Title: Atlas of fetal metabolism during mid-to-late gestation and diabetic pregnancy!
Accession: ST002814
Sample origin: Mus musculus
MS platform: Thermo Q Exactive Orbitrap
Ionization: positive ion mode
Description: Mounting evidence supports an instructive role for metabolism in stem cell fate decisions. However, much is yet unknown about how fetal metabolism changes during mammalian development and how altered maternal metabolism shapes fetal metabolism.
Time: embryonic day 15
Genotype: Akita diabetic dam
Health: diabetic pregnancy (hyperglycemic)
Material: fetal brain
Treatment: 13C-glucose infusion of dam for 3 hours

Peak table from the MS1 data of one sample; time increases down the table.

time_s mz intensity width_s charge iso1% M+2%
351 228.0523 4.3e4 19 - - -
351 245.1228 3.4e4 22 - - -
351 171.0984 2.6e4 19 - - -
354 160.0960 1.6e5 38 - - -
354 211.1041 1.2e5 19 - - -
354 154.0257 1.1e5 25 - - -
354 309.1457 1.1e5 38 - - -
354 160.0337 1.0e5 28 - - -
354 498.2777 9.8e4 25 - - -
354 368.1639 7.9e4 19 - - -
354 212.1760 6.4e4 41 - - -
354 400.1125 3.4e4 16 - - -
354 173.0801 2.6e4 32 - - -
358 354.2002 1.9e5 31 1 19 -
358 387.1407 1.9e5 19 - - -
358 253.1144 1.6e5 22 - - -
358 157.0965 9.1e4 34 - - -
358 119.0486 8.6e4 16 - - -
358 147.0433 8.2e4 25 - - -
358 313.1502 8.1e4 19 - - -
358 219.1326 7.9e4 41 - - -
358 297.1427 5.6e4 16 - - -
358 225.0856 5.3e4 25 - - -
358 152.0700 5.0e4 28 - - -
358 279.0993 4.9e4 19 - - -
358 284.1697 3.4e4 13 - - -
358 227.1376 2.5e4 19 - - -
361 286.1742 1.3e5 34 - - -
361 371.1106 1.1e5 25 - - -
361 226.0437 1.0e5 22 - - -
361 254.1220 6.8e4 25 - - -
361 123.0439 6.3e4 16 - - -
361 409.1221 6.2e4 22 - - -
361 204.0620 6.2e4 22 - - -
361 232.1299 4.7e4 16 - - -
361 155.0420 3.9e4 28 - - -
364 229.1535 1.3e5 28 - - -
364 235.0792 9.5e4 183 - - -
364 350.0993 7.7e4 19 - - -
364 284.0969 5.6e4 19 - - -
367 188.0342 2.0e5 19 - - -
367 158.0916 1.7e5 22 - - -
367 369.2107 5.4e4 25 - - -
367 344.1319 4.0e4 25 - - -
367 393.1662 3.7e4 47 - - -
370 162.1565 8.5e4 28 - - -
370 172.1514 7.0e4 35 - - -
370 123.0400 6.9e4 97 - - -
370 102.0913 6.7e4 47 - - -
370 364.1149 5.7e4 22 - - -
373 247.1275 8.1e4 31 - - -
373 91.2857 3.3e4 34 - - -
376 203.1381 1.8e5 25 - - -
376 213.0624 1.3e5 19 - - -
376 407.1083 6.9e4 15 - - -
376 154.0436 5.4e4 60 - - -
376 85.0275 3.8e4 22 - - -
379 162.1681 2.0e5 19 - - -
379 161.1297 1.8e5 22 - - -
379 160.1237 1.5e5 22 - - -
379 160.1597 1.2e5 22 - - -
379 106.0861 3.6e4 35 - - -
379 83.0605 2.1e4 50 - - -
382 160.0786 2.1e5 16 - - -
382 269.0380 2.0e5 22 - - -
382 596.2132 1.9e5 22 1 23 -
382 163.1371 1.3e5 22 - - -
382 160.1865 1.1e5 22 - - -
382 183.0425 8.7e4 19 - - -
382 230.0413 7.5e4 19 - - -
382 160.1203 7.4e4 22 - - -
382 144.1012 6.5e4 22 - - -
382 213.0148 5.4e4 16 - - -
382 276.1944 5.4e4 48 - - -
382 386.1931 5.0e4 16 - - -
382 279.1171 4.6e4 16 - - -
382 158.0805 3.4e4 53 - - -
382 275.1336 3.0e4 19 - - -
386 160.1471 8.4e4 22 - - -
386 160.1180 5.5e4 28 - - -
386 112.0755 5.0e4 16 - - -
386 220.0804 4.9e4 25 - - -
386 480.1254 4.6e4 16 - - -
386 104.0817 3.3e4 35 - - -
386 334.1380 3.2e4 13 - - -
389 342.2003 8.5e4 20 - - -
389 262.1273 7.6e4 16 - - -
389 254.0680 5.2e4 23 - - -
389 260.0727 4.7e4 20 - - -
392 192.0494 1.6e5 26 - - -
392 344.0871 1.4e5 22 - - -
392 259.0912 1.3e5 20 - - -
392 225.0705 1.1e5 29 - - -
392 330.1277 5.9e4 16 - - -
392 219.0255 5.8e4 29 - - -
392 168.0757 5.3e4 16 - - -
392 145.0489 4.7e4 16 - - -
392 104.0589 4.0e4 32 - - -
392 136.0611 3.9e4 47 - - -
392 150.0753 3.7e4 35 - - -
392 208.0443 3.5e4 23 - - -
392 210.0599 3.4e4 19 - - -
392 218.1012 3.1e4 29 - - -
392 533.1917 2.9e4 13 - - -
392 414.1380 2.8e4 19 - - -
392 104.0990 1.9e4 16 - - -
396 241.1282 1.3e5 19 - - -
396 332.0734 1.0e5 19 - - -
396 256.1642 9.5e4 53 - - -
396 248.1115 6.4e4 28 - - -
396 164.0659 6.0e4 47 - - -
396 264.1063 4.9e4 19 - - -
396 190.0812 4.9e4 16 - - -
396 383.2154 4.6e4 38 - - -
396 204.0858 4.3e4 32 - - -
396 298.0948 4.1e4 50 - - -
396 360.1381 3.3e4 23 - - -
396 156.1014 2.9e4 20 - - -
396 192.0857 2.4e4 13 - - -
396 220.0628 2.4e4 13 - - -
399 440.2033 1.2e5 73 - - -
399 463.1928 1.1e5 19 - - -
399 212.0730 8.2e4 19 - - -
399 574.0914 7.3e4 19 1 24 -
399 212.1173 7.0e4 22 - - -
399 240.1411 5.5e4 123 - - -
399 212.1106 5.4e4 19 - - -
399 286.1479 4.4e4 16 - - -
399 259.1299 3.2e4 16 - - -
399 244.1166 2.6e4 28 - - -
399 487.2103 2.6e4 19 - - -
399 304.2467 2.6e4 28 - - -
399 190.0489 2.5e4 22 - - -
399 142.0857 2.4e4 28 - - -
399 287.1334 2.3e4 19 - - -
402 212.0596 2.2e5 38 - - -
402 204.0970 2.0e5 25 - - -
402 120.0779 1.9e5 13 - - -
402 277.0983 1.8e5 19 1 21 -
402 200.1120 1.6e5 25 - - -
402 290.0622 1.5e5 19 1 19 -
402 212.1045 1.5e5 31 - - -
402 485.1752 1.3e5 19 - - -
402 164.0286 9.9e4 19 - - -
402 219.0965 8.9e4 25 - - -
402 515.1857 7.5e4 19 - - -
402 285.1268 6.9e4 19 - - -
402 212.1076 6.6e4 22 - - -
402 277.0880 5.7e4 22 - - -
402 165.0749 5.5e4 19 - - -
402 493.2034 4.5e4 16 - - -
402 309.0404 4.3e4 19 - - -
402 261.1368 4.1e4 19 - - -
402 208.0774 3.8e4 19 - - -
402 189.1056 3.5e4 22 - - -
402 212.0681 3.3e4 22 - - -
402 345.1668 3.3e4 19 - - -
402 525.1875 3.0e4 13 - - -
402 188.1275 2.8e4 32 - - -
402 188.0909 2.7e4 25 - - -
402 307.1084 2.6e4 13 - - -
402 732.5483 2.5e4 29 - - -
402 429.1565 2.3e4 13 - - -
402 228.2312 2.2e4 29 - - -
402 296.0822 2.2e4 13 - - -
402 211.8481 2.1e4 22 - - -
402 401.1742 2.1e4 25 - - -
405 310.1112 2.0e5 22 - - -
405 120.0312 1.6e5 12 - - -
405 302.1428 1.6e5 16 - - -
405 211.0874 1.5e5 22 - - -
405 176.1273 1.4e5 22 - - -
405 221.0411 1.2e5 19 - - -
405 332.0933 1.1e5 16 - - -
405 384.1478 1.1e5 25 - - -
405 320.0723 1.0e5 19 - - -
405 314.0828 9.6e4 19 - - -
405 120.0562 9.0e4 15 - - -
405 244.0473 8.9e4 22 - - -
405 310.1189 8.3e4 19 - - -
405 198.0420 8.1e4 19 - - -
405 120.0742 7.7e4 22 - - -
405 416.1541 7.3e4 19 - - -
405 429.1693 7.1e4 16 - - -
405 292.1010 7.1e4 19 - - -
405 363.1046 6.2e4 13 - - -
405 216.0856 6.0e4 25 - - -
405 411.1584 5.1e4 13 - - -
405 260.1704 4.8e4 22 - - -
405 266.0288 4.8e4 16 - - -
405 245.1119 4.6e4 38 - - -
405 387.0172 4.1e4 13 - - -
405 395.1309 4.1e4 13 - - -
405 422.1034 4.0e4 22 - - -
405 382.1982 3.9e4 29 - - -
405 240.1160 3.5e4 19 - - -
405 385.0864 3.3e4 13 - - -
405 178.0703 3.2e4 19 - - -
405 380.1893 3.1e4 38 - - -
405 237.1059 3.1e4 19 - - -
